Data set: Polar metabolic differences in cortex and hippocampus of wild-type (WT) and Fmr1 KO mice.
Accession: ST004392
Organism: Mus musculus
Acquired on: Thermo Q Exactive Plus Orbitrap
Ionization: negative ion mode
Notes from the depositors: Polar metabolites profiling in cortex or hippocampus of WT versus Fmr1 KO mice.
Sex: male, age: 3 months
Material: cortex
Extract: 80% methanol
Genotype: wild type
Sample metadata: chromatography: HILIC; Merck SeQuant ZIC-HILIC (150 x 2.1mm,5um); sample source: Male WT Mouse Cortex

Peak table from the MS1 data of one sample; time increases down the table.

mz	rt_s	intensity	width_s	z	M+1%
103.501	100	2.8e5	13	-	-
103.557	100	2.7e5	14	-	-
910.477	100	2.2e5	11	2	107
958.516	100	1.5e5	11	2	100
928.468	100	1.5e5	27	2	94
229.623	100	1.5e5	11	-	-
522.237	100	1.0e5	7	-	-
229.309	100	1.0e5	13	-	-
103.499	100	7.7e4	13	-	-
820.570	100	7.6e4	22	-	-
103.555	100	7.1e4	13	-	-
97.149	100	6.5e4	11	-	-
600.642	100	5.4e4	14	-	-
270.252	100	5.3e4	20	-	-
521.734	100	5.3e4	23	-	-
261.646	100	4.9e4	4	-	-
679.010	100	4.1e4	10	3	101
229.144	100	3.6e4	3	-	-
253.217	100	2.4e5	23	1	21
483.273	100	1.5e5	16	1	29
299.259	100	1.4e5	17	-	-
242.220	100	5.3e4	24	-	-
524.300	101	2.7e5	26	-	-
945.507	101	2.3e5	20	2	98
213.185	101	1.9e5	16	-	-
522.284	101	1.7e5	22	-	-
745.698	101	1.5e5	13	3	121
279.197	101	1.5e5	11	1	16
620.661	101	1.5e5	14	1	41
271.228	101	1.4e5	19	1	27
279.233	101	1.2e5	23	1	27
621.329	101	8.0e4	13	3	74
584.358	101	7.1e4	33	-	-
284.223	101	6.5e4	16	-	-
220.146	101	6.4e4	4	-	-
612.989	101	6.2e4	11	-	-
241.072	101	4.5e4	10	-	-
323.169	101	3.8e4	17	-	-
223.028	101	1.3e5	26	-	-
651.974	101	4.3e4	7	3	60
130.040	103	4.1e5	6	-	-
171.067	103	4.0e5	6	-	-
163.061	103	2.8e5	4	-	-
248.080	103	1.0e5	17	-	-
158.071	103	8.1e4	6	-	-
228.089	103	8.1e4	3	-	-
522.739	103	5.5e4	16	-	-
544.268	103	4.6e4	17	-	-
226.109	103	4.3e4	9	-	-
243.196	103	4.2e4	16	-	-
582.342	103	5.9e4	31	-	-
450.207	103	5.5e4	13	1	27
311.223	103	3.9e4	24	-	-
150.066	104	2.9e5	4	-	-
162.066	104	1.9e5	6	-	-
80.263	104	1.1e5	9	-	-
213.078	104	8.4e4	6	-	-
225.186	104	8.0e4	16	-	-
335.223	104	6.4e4	16	1	24
239.165	104	6.0e4	13	-	-
189.128	104	5.7e4	13	-	-
255.100	104	5.6e4	9	-	-
268.068	104	4.9e4	10	-	-
197.154	104	4.6e4	10	-	-
229.084	104	4.3e4	4	-	-
524.279	104	4.0e4	17	-	-
230.104	104	3.8e4	4	-	-
643.289	104	8.0e4	20	1	47
478.294	104	4.1e4	29	-	-
601.327	106	2.0e5	25	1	18
269.139	106	1.8e5	10	1	21
211.133	106	1.7e5	14	-	-
480.310	106	1.1e5	32	-	-
452.278	106	1.1e5	24	1	23
274.112	106	9.4e4	9	-	-
794.554	106	8.3e4	20	-	-
129.055	106	8.0e4	24	-	-
101.023	106	7.5e4	17	-	-
80.337	106	6.8e4	12	-	-
525.303	106	6.6e4	29	-	-
167.057	106	5.1e4	17	-	-
85.772	106	5.1e4	6	-	-
152.995	106	4.8e4	13	-	-
313.238	106	4.5e4	20	-	-
248.582	106	4.4e4	4	-	-
295.228	106	4.3e4	29	-	-
356.172	106	3.8e4	4	-	-
249.149	106	4.8e4	16	-	-
496.268	106	4.3e4	22	-	-
494.326	106	3.7e4	22	-	-
185.154	107	4.0e5	13	-	-
233.118	107	2.1e5	11	1	19
409.236	107	1.8e5	20	-	-
116.070	107	5.5e4	13	-	-
523.288	107	5.5e4	20	-	-
810.532	107	5.4e4	12	-	-
107.049	107	5.4e4	17	-	-
947.017	107	4.9e4	6	-	-
227.165	107	3.9e4	19	-	-
241.181	107	5.4e4	19	-	-
437.267	107	3.9e4	32	-	-
315.196	108	3.5e5	11	1	24
253.145	108	1.8e5	10	1	14
167.107	108	8.1e4	10	-	-
213.149	108	7.4e4	16	-	-
271.207	108	6.5e4	13	1	22
436.283	108	4.0e4	19	-	-
236.078	109	2.9e5	9	1	8
188.111	110	3.8e5	10	-	-
206.163	110	1.2e5	37	-	-
209.154	110	1.2e5	10	-	-
169.122	110	1.0e5	14	-	-
929.474	110	9.1e4	7	-	-
251.129	110	8.5e4	11	-	-
731.359	110	7.6e4	12	-	-
791.591	110	7.3e4	20	-	-
183.138	110	6.4e4	12	-	-
741.041	110	6.0e4	12	3	85
115.039	110	5.2e4	16	-	-
802.440	110	4.2e4	6	-	-
435.252	110	6.4e4	29	1	23
560.288	110	4.0e4	14	1	28
721.681	111	3.2e5	19	3	126
80.300	111	2.7e5	9	-	-
80.263	111	2.3e5	9	-	-
80.337	111	1.8e5	9	-	-
185.117	111	8.9e4	16	-	-
187.062	111	7.5e4	6	-	-
80.374	111	7.2e4	10	-	-
81.338	111	6.7e4	10	-	-
81.301	111	5.2e4	9	-	-
143.070	111	5.1e4	17	-	-
136.996	111	4.6e4	9	-	-
175.115	111	4.5e4	10	-	-
127.075	111	4.0e4	14	-	-
137.060	111	3.7e4	6	-	-
249.113	112	1.6e5	9	1	13
406.148	113	2.7e5	9	1	19
165.040	113	2.0e5	19	-	-
73.028	113	4.9e4	17	-	-
952.502	113	4.5e4	6	-	-
349.003	113	4.5e4	14	-	-
257.176	113	4.0e4	17	-	-
75.007	113	3.9e4	6	-	-
329.233	113	3.8e4	12	-	-
221.082	113	3.8e4	10	-	-
155.107	114	8.8e4	22	-	-
201.113	114	8.8e4	10	-	-
440.212	114	8.3e4	10	-	-
153.091	114	6.4e4	22	-	-
219.602	114	6.0e4	10	-	-
85.028	114	5.4e4	17	-	-
227.129	114	4.7e4	16	-	-
199.133	114	4.1e4	9	-	-
138.019	114	3.7e4	9	-	-
367.213	114	3.6e4	22	-	-
259.112	116	8.7e4	7	-	-
288.091	116	6.4e4	9	-	-
164.115	116	5.0e4	13	-	-
228.070	116	4.4e4	9	-	-
135.944	116	4.2e4	6	-	-
90.026	116	4.0e4	9	-	-
258.081	116	3.6e4	6	-	-
353.234	116	3.9e5	10	1	20
92.024	117	3.3e5	9	-	-
163.062	117	2.6e5	7	-	-
122.035	117	2.3e5	9	-	-
107.024	117	1.8e5	12	-	-
239.140	117	1.1e5	22	1	12
116.024	117	1.0e5	10	-	-
96.055	117	1.0e5	12	-	-
696.275	117	9.8e4	10	1	33
141.091	117	9.7e4	14	-	-
225.089	117	8.5e4	9	-	-
200.129	117	7.5e4	6	-	-
228.089	117	6.3e4	9	-	-
237.089	117	5.2e4	16	-	-
77.968	117	4.1e4	9	-	-
127.112	117	4.1e4	6	-	-
224.094	117	4.0e4	4	-	-
242.105	117	3.7e4	6	-	-
301.158	117	2.5e5	12	1	17
298.669	117	4.3e4	13	-	-
202.054	119	2.0e5	7	-	-
340.626	119	1.8e5	9	2	36
303.139	119	1.7e5	7	1	15
347.634	119	1.1e5	10	2	50
683.263	119	9.7e4	10	-	-
213.078	119	6.3e4	13	-	-
333.008	119	5.8e4	10	-	-
512.655	119	5.3e4	14	1	48
260.096	119	5.1e4	9	-	-
110.999	119	4.1e4	9	-	-
82.028	120	3.5e5	12	-	-
157.051	120	2.9e5	13	-	-
123.055	120	2.9e5	9	-	-
121.051	120	2.8e5	13	-	-
159.067	120	2.5e5	9	-	-
147.067	120	2.1e5	10	-	-
186.078	120	1.9e5	13	-	-
175.062	120	1.8e5	12	-	-
124.051	120	1.8e5	9	-	-
78.742	120	1.5e5	10	-	-
138.066	120	1.1e5	7	-	-
108.055	120	9.3e4	7	-	-
277.156	120	7.8e4	8	1	18
169.086	120	4.1e4	7	-	-
371.244	120	3.8e4	9	-	-
682.260	120	2.6e5	9	-	-
429.272	120	4.9e4	9	-	-
348.193	120	3.7e4	7	-	-
369.229	121	3.0e5	13	1	33
635.543	121	2.3e5	5	2	48
635.291	121	2.0e5	6	2	89
624.285	121	1.6e5	4	-	-
243.171	121	1.2e5	6	-	-
254.698	121	9.7e4	11	3	48
642.300	121	7.0e4	6	2	77
642.551	121	6.9e4	6	2	65
572.219	121	6.6e4	7	-	-
301.121	121	5.2e4	9	-	-
380.258	121	4.7e4	11	-	-
524.245	121	4.3e4	9	-	-
334.133	121	3.7e4	6	-	-
321.095	122	1.2e5	6	-	-
314.209	122	6.4e4	9	-	-
567.604	122	5.4e4	7	3	90
667.274	122	5.1e4	13	-	-
79.819	123	3.8e5	6	-	-
708.634	123	3.4e5	7	-	-
550.049	123	3.3e5	4	-	-
557.849	123	3.1e5	4	-	-
704.013	123	2.9e5	4	-	-
558.250	123	2.7e5	4	-	-
713.022	123	2.7e5	4	3	86
541.246	123	2.3e5	5	-	-
687.061	123	2.3e5	5	2	81
842.732	123	2.1e5	7	3	114
621.041	123	2.0e5	4	-	-
708.967	123	2.0e5	7	-	-
177.089	123	1.9e5	6	-	-
390.171	123	1.8e5	6	1	25
624.536	123	1.6e5	4	-	-
79.856	123	1.6e5	6	-	-
79.781	123	1.5e5	7	-	-
735.709	123	1.5e5	7	3	182
695.570	123	1.5e5	4	-	-
531.010	123	1.4e5	5	2	81
79.744	123	1.4e5	7	-	-
555.053	123	1.2e5	4	-	-
300.193	123	1.0e5	5	-	-
378.242	123	9.0e4	9	-	-
433.878	123	7.5e4	4	3	64
344.036	123	7.5e4	6	-	-
127.075	123	7.5e4	10	-	-
145.086	123	7.4e4	9	-	-
960.030	123	7.3e4	10	-	-
618.284	123	7.3e4	3	-	-
351.843	123	5.5e4	4	-	-
411.682	123	5.1e4	4	-	-
514.674	123	4.8e4	3	-	-
183.102	123	4.4e4	7	-	-
243.124	123	3.9e4	6	-	-
549.447	123	4.2e5	4	-	-
558.050	123	2.4e5	4	-	-
607.783	123	2.0e5	4	2	83
608.034	123	1.5e5	6	2	84
628.553	123	1.4e5	4	2	51
541.446	123	1.3e5	5	-	-
531.260	123	1.3e5	5	2	62
558.451	123	1.3e5	5	-	-
695.318	123	1.3e5	4	-	-
618.051	123	1.2e5	4	-	-
610.539	123	1.1e5	4	-	-
697.564	123	1.1e5	4	2	105
596.777	123	1.1e5	4	2	94
637.972	123	9.1e4	6	3	77
628.301	123	9.0e4	4	-	-
618.786	123	9.0e4	4	-	-
652.257	123	8.6e4	8	1	40
607.531	123	8.5e4	4	-	-
228.160	123	8.2e4	6	-	-
563.656	123	7.0e4	4	-	-
618.533	123	6.9e4	4	-	-
358.199	123	6.5e4	7	-	-
617.799	123	6.1e4	6	-	-
530.280	123	5.0e4	7	-	-
639.056	123	4.8e4	6	-	-
405.215	123	4.8e4	7	-	-
566.854	123	4.7e4	4	-	-
261.128	123	4.5e4	6	-	-
651.320	123	4.3e4	7	2	78
385.224	123	3.8e4	10	-	-
549.849	124	4.1e5	4	-	-
236.093	124	4.0e5	6	1	11
206.082	124	2.6e5	9	-	-
202.108	124	2.6e5	7	-	-
687.312	124	2.5e5	4	2	45
165.055	124	1.9e5	7	-	-
229.155	124	1.9e5	4	-	-
541.045	124	1.8e5	4	-	-
232.065	124	1.7e5	4	-	-
89.526	124	1.5e5	4	-	-
623.195	124	1.4e5	6	1	21
597.028	124	1.3e5	4	-	-
697.814	124	1.2e5	4	2	80
89.488	124	1.2e5	4	-	-
154.086	124	1.0e5	33	-	-
610.289	124	9.3e4	4	-	-
550.250	124	9.0e4	5	-	-
946.516	124	8.4e4	4	-	-
620.790	124	8.3e4	4	-	-
676.558	124	7.6e4	6	2	61
316.167	124	7.5e4	7	-	-
694.069	124	7.1e4	3	2	93
371.231	124	7.0e4	6	-	-
476.208	124	6.8e4	4	-	-
694.320	124	6.6e4	6	2	99
650.255	124	6.5e4	4	1	45
334.178	124	6.1e4	7	-	-
432.181	124	6.1e4	4	-	-
563.857	124	5.5e4	6	-	-
479.302	124	5.4e4	6	-	-
344.183	124	5.4e4	4	-	-
261.135	124	4.8e4	7	-	-
225.149	124	4.7e4	3	-	-
233.094	124	4.7e4	3	-	-
330.204	124	4.5e4	5	-	-
501.665	124	4.2e4	7	-	-
241.144	124	4.1e4	4	-	-
607.279	124	4.0e4	4	-	-
541.647	124	4.0e4	6	-	-
488.273	124	3.9e4	7	-	-
330.150	124	3.8e4	4	-	-
551.219	124	3.7e4	4	-	-
500.207	124	3.7e4	3	-	-
381.124	125	1.8e5	6	1	13
527.284	125	1.4e5	9	1	25
460.176	125	1.1e5	5	1	23
555.254	125	1.1e5	5	-	-
555.455	125	8.2e4	6	-	-
391.199	125	8.1e4	8	1	23
618.302	125	7.6e4	4	-	-
676.809	125	7.4e4	6	-	-
342.167	125	7.2e4	4	-	-
357.215	125	4.4e4	6	-	-
332.099	125	4.2e4	7	-	-
558.652	125	3.7e4	4	-	-
498.192	125	3.7e4	4	-	-
628.804	126	1.4e5	3	-	-
352.134	126	1.2e5	7	1	20
409.155	126	9.7e4	20	-	-
172.097	126	8.9e4	28	-	-
273.092	126	8.5e4	7	-	-
404.673	126	5.6e4	7	-	-
277.123	126	4.5e4	16	-	-
624.555	126	3.9e4	4	-	-
541.847	126	3.7e4	4	-	-
632.327	126	4.4e4	12	-	-
728.154	127	8.1e4	7	-	-
137.060	127	4.2e4	88	-	-
121.028	130	2.8e5	80	-	-
88.039	130	2.3e5	36	-	-
146.035	130	6.0e4	10	-	-
165.077	130	4.8e4	12	-	-
190.073	130	4.7e4	12	-	-
102.111	130	4.3e4	9	-	-
116.024	133	4.1e4	10	-	-
184.062	134	4.2e4	9	-	-
212.094	134	4.0e4	12	-	-
95.024	136	6.3e4	13	-	-
929.474	136	4.7e4	20	-	-
161.082	136	4.3e4	7	-	-
174.078	136	3.8e4	9	-	-
164.046	136	3.8e4	10	-	-
220.065	137	9.5e4	30	-	-
215.959	137	7.7e4	19	-	-
135.055	137	4.2e4	13	-	-
196.010	139	3.0e5	20	-	-
928.974	139	6.6e4	39	-	-
904.468	139	5.4e4	51	-	-
135.009	140	4.9e4	26	-	-
171.067	143	4.0e5	10	-	-
157.051	143	3.6e5	9	-	-
91.029	143	3.5e5	4	-	-
121.051	143	3.5e5	10	-	-
134.035	143	3.4e5	10	-	-
118.040	143	3.2e5	10	-	-
105.045	143	3.1e5	12	-	-
133.051	143	2.6e5	10	-	-
159.067	143	2.4e5	10	-	-
186.078	143	2.4e5	10	-	-
147.067	143	2.4e5	10	-	-
163.062	143	2.2e5	10	-	-
88.039	143	2.1e5	6	-	-
150.066	143	2.1e5	12	-	-
122.035	143	1.9e5	10	-	-
198.078	143	1.8e5	9	-	-
144.056	143	1.8e5	10	-	-
175.062	143	1.8e5	10	-	-
